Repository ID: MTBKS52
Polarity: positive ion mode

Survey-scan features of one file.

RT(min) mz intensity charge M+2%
1.59 516.837 2.0e0 - -
1.62 112.977 3.0e0 - -
1.62 244.020 2.0e0 - -
1.62 228.971 6.2e1 - -
1.62 111.962 3.0e0 - -
1.63 121.063 1.4e1 - -
1.64 163.092 5.1e0 - -
1.64 136.069 3.0e0 - -
1.66 130.965 3.3e1 - -
1.66 140.947 7.1e0 - -
1.67 644.139 9.7e0 - -
1.67 114.067 8.3e0 - -
1.68 322.590 2.9e1 - -
1.70 130.969 3.4e1 - -
1.70 644.169 7.1e0 - -
1.71 113.966 2.9e1 - -
1.71 143.036 1.3e1 - -
1.71 303.058 2.0e0 - -
1.72 139.009 1.2e1 - -
1.72 203.030 5.0e0 - -
1.72 138.961 3.0e0 - -
1.73 158.964 6.2e1 - -
1.73 141.963 5.9e1 - -
1.73 127.047 1.0e1 - -
1.73 100.929 3.4e0 - -
1.73 107.952 3.0e0 - -
1.74 101.970 3.0e0 - -
1.74 231.042 3.0e0 - -
1.75 130.050 4.3e1 - -
1.76 195.915 3.0e0 - -
1.77 135.943 1.1e1 - -
1.78 207.058 3.2e0 - -
1.78 198.999 2.2e0 - -
1.78 128.951 3.5e1 - -
1.78 303.872 2.0e0 - -
1.80 348.061 1.4e1 - -
1.80 189.049 1.2e1 - -
1.80 277.029 1.0e1 - -
1.81 155.014 1.0e1 - -
1.82 129.038 8.5e0 - -
